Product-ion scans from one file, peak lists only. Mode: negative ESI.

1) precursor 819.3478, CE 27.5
{"mz": [96.9600, 79.9573],
 "y": [1.00, 0.04]}

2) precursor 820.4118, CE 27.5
{"mz": [61.9882],
 "y": [1.00]}

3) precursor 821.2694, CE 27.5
{"mz": [821.2685, 449.1113, 305.0701, 225.1127, 96.9600, 79.9573, 61.9883, 59.0137],
 "y": [0.28, 0.03, 0.03, 0.03, 1.00, 0.07, 0.04, 0.05]}

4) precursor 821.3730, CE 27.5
{"mz": [821.3762, 786.3893, 785.3961, 488.3456, 487.3394, 444.0152, 382.1204, 179.0349, 161.0237, 135.0452, 96.9598, 78.9589, 61.9882, 59.0136],
 "y": [0.15, 0.05, 0.11, 0.05, 0.07, 0.04, 0.03, 0.04, 0.06, 0.04, 0.13, 0.05, 1.00, 0.03]}

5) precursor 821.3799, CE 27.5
{"mz": [358.1588, 357.1548, 183.1022, 174.0487, 173.0452, 155.0347, 139.1127, 137.0243, 111.0450, 93.0344, 71.0137, 69.0344, 67.0188, 59.0137],
 "y": [0.05, 0.50, 0.08, 0.04, 1.00, 0.04, 0.02, 0.05, 0.04, 0.24, 0.04, 0.02, 0.04, 0.02]}

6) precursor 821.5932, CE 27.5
{"mz": [470.3350, 469.3315],
 "y": [0.15, 1.00]}

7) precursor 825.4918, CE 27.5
{"mz": [432.6523, 380.2225, 277.2182, 192.0297, 61.9882],
 "y": [0.72, 0.71, 1.00, 0.78, 0.98]}

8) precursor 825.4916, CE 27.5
{"mz": [541.5116, 88.0984, 87.0691, 61.9882],
 "y": [0.89, 0.82, 0.79, 1.00]}

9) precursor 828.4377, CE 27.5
{"mz": [61.9882],
 "y": [1.00]}

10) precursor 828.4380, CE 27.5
{"mz": [61.9882],
 "y": [1.00]}

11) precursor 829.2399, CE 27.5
{"mz": [368.1053, 367.1026, 193.0501, 191.0559, 174.0485, 173.0452, 155.0348, 137.0243, 134.0372, 111.0450, 93.0344, 71.0137, 67.0188, 59.0137],
 "y": [0.03, 0.32, 0.16, 0.14, 0.03, 1.00, 0.04, 0.04, 0.18, 0.05, 0.27, 0.04, 0.05, 0.02]}

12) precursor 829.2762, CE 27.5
{"mz": [368.1063, 367.1027, 194.0533, 193.0502, 191.0558, 173.0453, 155.0348, 149.0606, 135.0402, 134.0372, 117.0345, 111.0449, 93.0344, 85.0294],
 "y": [0.05, 0.56, 0.05, 1.00, 0.13, 0.05, 0.03, 0.06, 0.03, 0.88, 0.08, 0.03, 0.03, 0.03]}

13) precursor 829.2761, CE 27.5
{"mz": [368.1064, 367.1028, 194.0536, 193.0503, 191.0559, 173.0453, 155.0351, 149.0607, 135.0399, 134.0372, 117.0345, 111.0452, 93.0345, 85.0294],
 "y": [0.05, 0.53, 0.05, 1.00, 0.12, 0.05, 0.03, 0.06, 0.04, 0.87, 0.08, 0.03, 0.03, 0.02]}

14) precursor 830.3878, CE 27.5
{"mz": [830.3875, 552.1636, 431.2193, 413.2108, 277.2168, 234.0769, 204.0665, 203.0582, 202.0504, 176.0713, 152.9957, 150.9801, 96.9695, 78.9590],
 "y": [0.49, 0.09, 0.09, 0.03, 0.21, 0.14, 0.04, 0.04, 0.03, 0.02, 0.92, 0.02, 0.09, 1.00]}

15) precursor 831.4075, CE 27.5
{"mz": [800.9244, 571.3860, 291.9062, 277.2179, 255.2316, 241.0115, 78.9589, 63.9818, 61.9882],
 "y": [0.27, 0.24, 0.23, 0.26, 0.63, 0.24, 1.00, 0.24, 0.65]}

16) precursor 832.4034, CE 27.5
{"mz": [832.4033, 552.1627, 433.2352, 415.2247, 280.2348, 279.2323, 234.0766, 204.0657, 203.0589, 202.0516, 152.9957, 96.9695, 78.9589, 61.9882],
 "y": [0.55, 0.07, 0.08, 0.03, 0.02, 0.28, 0.15, 0.03, 0.03, 0.03, 0.97, 0.09, 1.00, 0.03]}

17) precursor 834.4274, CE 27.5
{"mz": [61.9882],
 "y": [1.00]}

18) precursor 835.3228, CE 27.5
{"mz": [374.1532, 373.1496, 199.0973, 191.0558, 173.0451, 155.0348, 111.0450, 100.0483, 99.0451, 93.0345],
 "y": [0.04, 0.57, 0.23, 0.02, 0.12, 0.03, 0.03, 0.02, 1.00, 0.05]}

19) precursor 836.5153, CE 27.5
{"mz": [61.9882],
 "y": [1.00]}

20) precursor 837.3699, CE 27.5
{"mz": [837.3687, 270.0482, 269.0450, 268.0372, 117.0343],
 "y": [0.37, 0.07, 1.00, 0.12, 0.04]}

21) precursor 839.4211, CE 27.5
{"mz": [358.1374, 357.1337, 342.1102, 163.0399, 152.0432, 151.0398, 137.0239, 136.0164, 121.0292, 59.0137],
 "y": [0.09, 1.00, 0.10, 0.02, 0.02, 0.65, 0.02, 0.59, 0.02, 0.23]}

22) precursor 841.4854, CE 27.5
{"mz": [773.8246, 530.2050, 309.2070, 277.2168, 165.0428, 164.9867, 94.9809, 80.9651, 79.9574, 61.9883, 59.0135],
 "y": [0.19, 0.23, 0.25, 0.31, 0.15, 0.19, 0.32, 1.00, 0.22, 0.24, 0.15]}

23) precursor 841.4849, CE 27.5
{"mz": [338.7575, 309.2099, 294.0825, 277.2163, 225.0082, 213.1991, 94.9809, 80.9651, 79.9572, 72.0167, 61.9883],
 "y": [0.12, 0.13, 0.11, 0.26, 0.18, 0.11, 0.20, 1.00, 0.16, 0.10, 0.23]}

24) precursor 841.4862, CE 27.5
{"mz": [841.4952, 729.3727, 592.3735, 529.2947, 294.2146, 293.2119, 253.0930, 225.0083, 145.0468, 116.9286, 101.0241, 80.9652, 79.9569, 61.9882],
 "y": [0.63, 0.04, 0.04, 0.08, 0.07, 1.00, 0.18, 0.04, 0.04, 0.06, 0.04, 0.23, 0.05, 0.09]}

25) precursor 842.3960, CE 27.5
{"mz": [61.9882],
 "y": [1.00]}

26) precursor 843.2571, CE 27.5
{"mz": [489.1398, 353.0872, 237.0918, 211.0761, 192.0593, 191.0558, 179.0348, 173.0451, 161.0243, 135.0451, 127.0399, 93.0345, 85.0295],
 "y": [0.13, 0.15, 0.04, 0.02, 0.05, 1.00, 0.04, 0.02, 0.02, 0.03, 0.02, 0.04, 0.06]}

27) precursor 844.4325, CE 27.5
{"mz": [61.9882],
 "y": [1.00]}

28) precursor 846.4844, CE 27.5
{"mz": [786.4984, 71.0138, 61.9882],
 "y": [0.04, 0.02, 1.00]}

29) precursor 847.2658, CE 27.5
{"mz": [847.2781, 487.3428, 462.1479, 461.1446, 179.0347, 162.0275, 161.0242, 151.0397, 135.0451, 133.0294, 101.0243, 71.0137, 61.9883, 59.0137],
 "y": [0.04, 0.02, 0.12, 0.93, 0.05, 0.04, 1.00, 0.03, 0.10, 0.28, 0.03, 0.04, 0.03, 0.04]}

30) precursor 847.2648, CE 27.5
{"mz": [847.2736, 649.3929, 487.3441, 462.1485, 461.1447, 179.0347, 162.0278, 161.0243, 135.0451, 133.0294, 101.0242, 71.0137, 61.9883, 59.0138],
 "y": [0.03, 0.03, 0.02, 0.10, 0.97, 0.07, 0.04, 1.00, 0.10, 0.30, 0.03, 0.03, 0.03, 0.04]}

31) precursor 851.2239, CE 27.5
{"mz": [448.0963, 447.0925, 357.0609, 339.0503, 328.0538, 327.0503, 299.0552, 298.0472, 297.0398, 285.0396, 284.0320, 175.0397, 163.0397, 133.0293],
 "y": [0.11, 0.99, 0.26, 0.04, 0.08, 1.00, 0.18, 0.09, 0.15, 0.07, 0.09, 0.03, 0.03, 0.12]}

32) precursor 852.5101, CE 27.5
{"mz": [61.9882],
 "y": [1.00]}

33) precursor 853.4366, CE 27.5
{"mz": [372.1528, 371.1494, 357.1298, 356.1259, 277.2164, 121.0294, 93.0345, 60.0170],
 "y": [0.10, 1.00, 0.05, 0.52, 0.02, 0.34, 0.02, 0.03]}

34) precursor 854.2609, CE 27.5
{"mz": [810.3067, 792.2684, 791.2657, 162.0276, 161.0242, 135.0451, 134.0320, 133.0294, 132.0215, 113.0243, 89.0243, 85.0294, 71.0138, 61.9882],
 "y": [0.04, 0.08, 0.35, 0.08, 1.00, 0.09, 0.03, 0.46, 0.03, 0.07, 0.02, 0.04, 0.04, 0.32]}

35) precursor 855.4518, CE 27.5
{"mz": [372.1529, 371.1493, 357.1283, 356.1260, 279.2319, 135.0450, 121.0293, 93.0346, 69.8819, 61.9882, 60.0170],
 "y": [0.10, 1.00, 0.05, 0.57, 0.03, 0.02, 0.29, 0.03, 0.04, 0.04, 0.03]}

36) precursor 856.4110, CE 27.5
{"mz": [61.9882],
 "y": [1.00]}

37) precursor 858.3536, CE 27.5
{"mz": [446.1819, 412.1718, 411.1683, 250.1163, 249.1128, 205.1230, 187.1126, 161.1334, 161.0244, 133.0297, 113.0242, 96.9600, 89.0243, 71.0137],
 "y": [0.03, 0.02, 0.24, 0.05, 1.00, 0.22, 0.04, 0.07, 0.05, 0.03, 0.03, 0.15, 0.04, 0.05]}

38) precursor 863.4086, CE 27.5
{"mz": [96.9600, 79.9573],
 "y": [1.00, 0.04]}

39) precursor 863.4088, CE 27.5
{"mz": [96.9600, 79.9573, 61.9883],
 "y": [1.00, 0.03, 0.05]}

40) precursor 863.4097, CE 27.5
{"mz": [96.9600, 79.9573, 61.9882],
 "y": [1.00, 0.04, 0.12]}

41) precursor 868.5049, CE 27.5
{"mz": [61.9882],
 "y": [1.00]}

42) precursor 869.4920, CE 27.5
{"mz": [380.2186, 379.2153, 96.9600, 79.9573],
 "y": [0.05, 0.72, 1.00, 0.02]}

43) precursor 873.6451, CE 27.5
{"mz": [456.3556, 455.3526, 297.2425, 269.2473, 256.2368, 255.2325, 71.0137],
 "y": [0.13, 1.00, 0.04, 0.02, 0.02, 0.45, 0.04]}

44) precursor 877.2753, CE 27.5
{"mz": [877.2736, 353.0871, 192.0591, 191.0558, 179.0346, 161.0242, 135.0451, 127.0399, 93.0345, 85.0294],
 "y": [0.07, 0.09, 0.03, 1.00, 0.02, 0.05, 0.02, 0.02, 0.03, 0.08]}

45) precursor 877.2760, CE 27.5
{"mz": [877.2755, 353.0872, 192.0594, 191.0558, 179.0347, 161.0241, 135.0452, 127.0398, 93.0344, 85.0294],
 "y": [0.07, 0.08, 0.03, 1.00, 0.02, 0.04, 0.02, 0.02, 0.03, 0.08]}

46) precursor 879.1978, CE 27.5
{"mz": [448.0963, 447.0923, 286.0434, 285.0399, 175.0396, 151.0034, 133.0292],
 "y": [0.02, 0.20, 0.06, 1.00, 0.02, 0.04, 0.05]}

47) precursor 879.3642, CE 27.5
{"mz": [360.1736, 359.1704, 185.1181, 174.0486, 173.0452, 155.0348, 137.0242, 111.0450, 93.0345, 71.0136, 67.0189],
 "y": [0.04, 0.54, 0.16, 0.03, 1.00, 0.04, 0.06, 0.04, 0.24, 0.04, 0.04]}

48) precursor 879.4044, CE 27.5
{"mz": [96.9600, 79.9573],
 "y": [1.00, 0.04]}

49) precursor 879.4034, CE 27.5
{"mz": [96.9600, 79.9573],
 "y": [1.00, 0.03]}

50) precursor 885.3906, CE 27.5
{"mz": [689.3171, 389.1235, 371.1129, 341.1022, 195.0659, 193.0502, 178.0269, 175.0398, 165.0555, 160.0164, 150.0320, 149.0606, 149.0242, 134.0372],
 "y": [0.33, 0.25, 0.11, 0.22, 0.16, 1.00, 0.18, 0.10, 0.36, 0.10, 0.46, 0.14, 0.15, 0.85]}

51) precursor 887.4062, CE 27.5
{"mz": [691.3322, 389.1233, 371.1128, 341.1023, 195.0659, 193.0502, 178.0269, 175.0397, 165.0554, 160.0164, 150.0320, 149.0606, 149.0241, 134.0372],
 "y": [0.30, 0.21, 0.10, 0.22, 0.15, 1.00, 0.16, 0.11, 0.36, 0.11, 0.43, 0.13, 0.16, 0.80]}

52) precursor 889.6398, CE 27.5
{"mz": [470.3350, 469.3315, 255.2326],
 "y": [0.10, 1.00, 0.11]}

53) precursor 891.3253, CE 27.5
{"mz": [268.1033, 267.0998, 96.9695, 78.9589],
 "y": [0.02, 0.64, 0.08, 1.00]}

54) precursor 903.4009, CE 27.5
{"mz": [707.3274, 389.1236, 371.1127, 341.1026, 195.0659, 193.0503, 178.0269, 175.0399, 165.0555, 160.0164, 150.0321, 149.0607, 149.0242, 134.0373],
 "y": [0.32, 0.17, 0.11, 0.16, 0.13, 1.00, 0.17, 0.11, 0.31, 0.10, 0.37, 0.11, 0.11, 0.75]}

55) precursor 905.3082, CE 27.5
{"mz": [537.1606, 367.1028, 193.0503, 191.0559, 173.0453, 161.0243, 155.0347, 137.0244, 134.0373, 133.0293, 111.0451, 93.0345, 71.0137, 67.0188],
 "y": [0.19, 0.36, 0.15, 0.23, 1.00, 0.13, 0.04, 0.04, 0.20, 0.04, 0.05, 0.31, 0.04, 0.05]}

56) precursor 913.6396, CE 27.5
{"mz": [472.3505, 471.3470, 277.2167],
 "y": [0.12, 1.00, 0.22]}

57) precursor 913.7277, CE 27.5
{"mz": [458.3706, 457.3677, 456.3558, 455.3524],
 "y": [0.05, 0.59, 0.14, 1.00]}

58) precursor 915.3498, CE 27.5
{"mz": [537.1613, 397.1129, 378.1477, 377.1446, 198.0848, 197.0816, 191.0556, 173.0453, 161.0244, 154.0952, 153.0919, 93.0344, 89.0244, 71.0137],
 "y": [0.09, 0.10, 0.05, 0.77, 0.04, 1.00, 0.09, 0.25, 0.06, 0.03, 0.89, 0.08, 0.04, 0.05]}

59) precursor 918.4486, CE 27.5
{"mz": [429.1737, 428.1704, 310.1086, 308.1135, 232.0975, 190.0506, 178.0871, 146.0610, 137.0606, 119.0501, 102.0560],
 "y": [0.08, 1.00, 0.03, 0.03, 0.02, 0.05, 0.06, 0.09, 0.27, 0.02, 0.03]}

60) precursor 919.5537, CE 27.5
{"mz": [477.2618, 476.3721, 447.0930, 314.1597, 285.7169, 285.0397, 277.2166, 151.0557, 78.9590],
 "y": [1.00, 0.18, 0.34, 0.16, 0.16, 0.21, 0.32, 0.15, 0.17]}

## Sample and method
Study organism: Osmanthus fragrans
MS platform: Q Exactive
Project: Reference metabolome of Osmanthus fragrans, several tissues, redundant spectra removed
